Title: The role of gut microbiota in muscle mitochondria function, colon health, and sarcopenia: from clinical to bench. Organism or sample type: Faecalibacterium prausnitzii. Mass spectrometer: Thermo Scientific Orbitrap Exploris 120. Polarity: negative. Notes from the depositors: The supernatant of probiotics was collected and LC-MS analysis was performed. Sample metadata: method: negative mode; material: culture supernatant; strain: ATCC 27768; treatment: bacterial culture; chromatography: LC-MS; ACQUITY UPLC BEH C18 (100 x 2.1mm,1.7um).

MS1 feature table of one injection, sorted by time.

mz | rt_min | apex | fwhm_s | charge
630.3 | 3.55 | 4.0e5 | 3 | -
327.1 | 3.55 | 2.5e5 | 6 | -
372.1 | 3.55 | 2.3e5 | 7 | -
98.0 | 3.55 | 1.8e5 | 11 | -
544.3 | 3.55 | 1.5e5 | 6 | -
525.2 | 3.56 | 2.7e6 | 3 | 1
428.2 | 3.56 | 1.2e6 | 3 | -
215.1 | 3.56 | 1.1e6 | 3 | -
343.1 | 3.56 | 8.6e5 | 5 | -
1041.6 | 3.56 | 7.3e5 | 3 | 1
1042.1 | 3.56 | 6.5e5 | 4 | -
271.1 | 3.56 | 5.6e5 | 3 | -
455.2 | 3.56 | 5.0e5 | 3 | -
221.1 | 3.56 | 4.8e5 | 5 | -
495.2 | 3.56 | 3.5e5 | 9 | -
358.2 | 3.56 | 3.5e5 | 7 | -
264.1 | 3.56 | 3.2e5 | 7 | -
294.1 | 3.56 | 3.2e5 | 4 | -
320.1 | 3.56 | 2.9e5 | 5 | -
320.6 | 3.56 | 2.9e5 | 3 | -
835.4 | 3.56 | 2.8e5 | 5 | -
533.2 | 3.56 | 2.7e5 | 3 | -
390.2 | 3.56 | 2.6e5 | 5 | -
404.2 | 3.56 | 2.5e5 | 7 | -
652.8 | 3.56 | 2.4e5 | 5 | -
555.4 | 3.56 | 2.1e5 | 3 | -
238.0 | 3.56 | 1.8e5 | 3 | -
136.1 | 3.56 | 1.6e5 | 4 | -
653.3 | 3.56 | 1.2e5 | 7 | -
823.9 | 3.57 | 2.5e6 | 3 | 1
824.5 | 3.57 | 2.2e6 | 3 | 1
190.1 | 3.57 | 2.2e6 | 7 | -
156.0 | 3.57 | 2.2e6 | 3 | 1
285.1 | 3.57 | 1.0e6 | 3 | -
128.0 | 3.57 | 8.1e5 | 7 | -
654.4 | 3.57 | 5.6e5 | 3 | -
519.3 | 3.57 | 4.4e5 | 7 | -
328.1 | 3.57 | 4.0e5 | 5 | -
445.2 | 3.57 | 3.9e5 | 5 | -
275.1 | 3.57 | 3.8e5 | 5 | -
359.2 | 3.57 | 3.6e5 | 3 | -
283.3 | 3.57 | 3.4e5 | 9 | -
601.3 | 3.57 | 3.4e5 | 3 | -
684.3 | 3.57 | 3.1e5 | 5 | -
529.2 | 3.57 | 3.1e5 | 5 | -
794.4 | 3.57 | 3.1e5 | 5 | -
299.1 | 3.57 | 2.5e5 | 8 | -
486.3 | 3.57 | 2.4e5 | 13 | -
135.0 | 3.57 | 2.4e5 | 7 | -
502.2 | 3.57 | 2.0e5 | 8 | -
253.1 | 3.57 | 1.9e5 | 7 | -
670.3 | 3.57 | 1.9e5 | 4 | -
235.0 | 3.57 | 1.8e5 | 4 | -
395.1 | 3.57 | 1.6e5 | 6 | -
1126.1 | 3.57 | 1.4e5 | 6 | -
126.1 | 3.57 | 1.3e5 | 11 | -
256.1 | 3.57 | 1.3e5 | 5 | -
549.3 | 3.58 | 1.2e6 | 3 | 1
251.1 | 3.58 | 1.1e6 | 3 | -
174.1 | 3.58 | 9.8e5 | 4 | -
511.2 | 3.58 | 9.3e5 | 5 | -
129.1 | 3.58 | 7.9e5 | 3 | -
289.1 | 3.58 | 6.9e5 | 3 | -
458.2 | 3.58 | 6.3e5 | 5 | -
577.3 | 3.58 | 5.3e5 | 5 | -
419.7 | 3.58 | 4.7e5 | 3 | -
296.1 | 3.58 | 3.5e5 | 3 | -
421.2 | 3.58 | 3.1e5 | 4 | -
553.3 | 3.58 | 2.4e5 | 3 | -
466.2 | 3.58 | 2.4e5 | 6 | -
86.0 | 3.58 | 2.2e5 | 5 | -
270.1 | 3.58 | 1.9e5 | 9 | -
267.1 | 3.59 | 1.6e6 | 4 | -
757.4 | 3.59 | 9.6e5 | 3 | 1
217.0 | 3.59 | 8.8e5 | 5 | -
168.0 | 3.59 | 7.2e5 | 3 | -
276.1 | 3.59 | 7.1e5 | 3 | -
487.2 | 3.59 | 6.6e5 | 3 | -
568.3 | 3.59 | 5.8e5 | 3 | -
257.1 | 3.59 | 4.5e5 | 3 | -
401.2 | 3.59 | 4.3e5 | 9 | 1
383.2 | 3.59 | 4.0e5 | 3 | -
991.5 | 3.59 | 3.9e5 | 4 | 1
324.1 | 3.59 | 3.7e5 | 3 | -
214.0 | 3.59 | 3.5e5 | 3 | -
421.7 | 3.59 | 3.1e5 | 4 | -
495.7 | 3.59 | 2.6e5 | 3 | -
197.0 | 3.59 | 2.3e5 | 4 | -
501.2 | 3.59 | 2.1e5 | 7 | -
564.2 | 3.59 | 2.1e5 | 3 | -
794.9 | 3.59 | 1.8e5 | 4 | -
819.4 | 3.59 | 1.7e5 | 3 | -
281.2 | 3.59 | 1.6e5 | 17 | -
360.2 | 3.60 | 2.5e6 | 3 | -
309.1 | 3.60 | 1.7e6 | 3 | 1
300.1 | 3.60 | 5.1e5 | 5 | -
239.1 | 3.60 | 4.5e5 | 4 | -
676.8 | 3.60 | 4.3e5 | 5 | -
100.0 | 3.60 | 4.3e5 | 5 | -
254.1 | 3.60 | 3.0e5 | 4 | -
890.9 | 3.60 | 2.7e5 | 3 | -
506.2 | 3.60 | 1.7e5 | 7 | -
218.1 | 3.61 | 2.2e6 | 3 | -
414.2 | 3.61 | 2.2e6 | 3 | -
676.3 | 3.61 | 1.8e6 | 5 | -
427.2 | 3.61 | 1.6e6 | 3 | -
367.1 | 3.61 | 1.3e6 | 5 | 1
672.3 | 3.61 | 1.1e6 | 3 | 1
303.1 | 3.61 | 1.1e6 | 5 | -
282.1 | 3.61 | 9.6e5 | 3 | -
236.1 | 3.61 | 8.7e5 | 3 | -
431.2 | 3.61 | 6.3e5 | 7 | -
307.1 | 3.61 | 6.3e5 | 5 | -
329.1 | 3.61 | 5.2e5 | 5 | -
366.1 | 3.61 | 3.9e5 | 3 | -
175.0 | 3.61 | 3.8e5 | 5 | -
328.2 | 3.61 | 3.8e5 | 3 | -
284.1 | 3.61 | 3.5e5 | 13 | -
884.4 | 3.61 | 3.0e5 | 3 | -
786.9 | 3.61 | 2.6e5 | 3 | -
494.7 | 3.61 | 2.1e5 | 4 | -
507.2 | 3.61 | 1.7e5 | 3 | -
890.4 | 3.61 | 1.6e5 | 3 | -
891.4 | 3.61 | 1.5e5 | 3 | -
222.1 | 3.61 | 1.4e5 | 5 | -
263.1 | 3.62 | 1.4e6 | 3 | -
209.1 | 3.62 | 1.2e6 | 5 | 1
775.4 | 3.62 | 7.1e5 | 4 | 1
541.2 | 3.62 | 6.4e5 | 7 | -
329.2 | 3.62 | 5.6e5 | 3 | -
713.3 | 3.62 | 5.5e5 | 3 | -
485.2 | 3.62 | 4.7e5 | 6 | -
384.2 | 3.62 | 4.6e5 | 4 | -
869.1 | 3.62 | 4.2e5 | 3 | 1
374.2 | 3.62 | 4.1e5 | 9 | -
183.0 | 3.62 | 4.1e5 | 6 | -
545.3 | 3.62 | 4.0e5 | 3 | -
801.9 | 3.62 | 3.9e5 | 3 | 1
802.4 | 3.62 | 3.5e5 | 3 | -
381.2 | 3.62 | 3.5e5 | 7 | -
739.4 | 3.62 | 3.4e5 | 3 | -
546.2 | 3.62 | 3.3e5 | 3 | -
869.5 | 3.62 | 2.8e5 | 3 | 1
1083.0 | 3.62 | 2.3e5 | 4 | -
404.7 | 3.62 | 2.0e5 | 2 | -
810.4 | 3.62 | 1.7e5 | 3 | -
649.3 | 3.62 | 1.7e5 | 5 | -
448.2 | 3.62 | 1.6e5 | 3 | -
990.5 | 3.62 | 1.5e5 | 3 | -
1083.5 | 3.62 | 1.4e5 | 4 | -
412.2 | 3.62 | 1.3e5 | 6 | -
305.6 | 3.64 | 2.3e6 | 3 | -
348.1 | 3.64 | 1.5e6 | 4 | -
375.7 | 3.64 | 1.2e6 | 3 | -
292.1 | 3.64 | 8.0e5 | 3 | -
306.1 | 3.64 | 7.8e5 | 3 | -
633.3 | 3.64 | 6.3e5 | 3 | -
392.2 | 3.64 | 5.7e5 | 3 | -
634.3 | 3.64 | 4.4e5 | 3 | -
271.1 | 3.64 | 4.2e5 | 3 | -
773.3 | 3.64 | 3.2e5 | 5 | -
419.2 | 3.64 | 3.1e5 | 3 | -
868.8 | 3.64 | 2.9e5 | 3 | 1
83.5 | 3.64 | 2.2e5 | 3 | -
787.4 | 3.64 | 1.6e5 | 4 | -
774.9 | 3.65 | 6.9e5 | 3 | -
722.9 | 3.65 | 6.8e5 | 4 | 1
295.1 | 3.65 | 6.5e5 | 3 | -
723.4 | 3.65 | 4.8e5 | 4 | 1
593.3 | 3.65 | 4.5e5 | 3 | -
635.3 | 3.65 | 4.4e5 | 7 | -
785.4 | 3.65 | 3.7e5 | 3 | -
334.1 | 3.65 | 3.3e5 | 5 | -
237.1 | 3.65 | 3.0e5 | 3 | -
240.1 | 3.65 | 2.4e5 | 4 | -
706.3 | 3.65 | 1.8e5 | 3 | -
355.1 | 3.65 | 1.8e5 | 4 | -
898.4 | 3.65 | 1.4e5 | 8 | -
475.2 | 3.66 | 1.8e6 | 3 | 1
217.0 | 3.66 | 1.8e6 | 3 | -
571.1 | 3.66 | 8.6e5 | 3 | 1
333.1 | 3.66 | 7.7e5 | 3 | -
774.4 | 3.66 | 7.0e5 | 3 | -
286.1 | 3.66 | 6.5e5 | 3 | -
583.8 | 3.66 | 5.4e5 | 4 | -
433.2 | 3.66 | 5.2e5 | 9 | 1
447.2 | 3.66 | 4.0e5 | 8 | -
125.0 | 3.66 | 3.7e5 | 3 | -
556.3 | 3.66 | 3.4e5 | 12 | -
205.0 | 3.66 | 3.1e5 | 7 | -
599.3 | 3.66 | 2.3e5 | 9 | -
590.3 | 3.66 | 2.2e5 | 4 | -
606.3 | 3.66 | 2.1e5 | 3 | -
207.0 | 3.66 | 2.0e5 | 4 | -
140.0 | 3.66 | 1.8e5 | 5 | -
547.3 | 3.66 | 1.8e5 | 5 | -
532.3 | 3.66 | 1.5e5 | 10 | -
167.0 | 3.66 | 1.2e5 | 7 | -
143.0 | 3.67 | 2.4e6 | 3 | -
349.1 | 3.67 | 1.7e6 | 3 | -
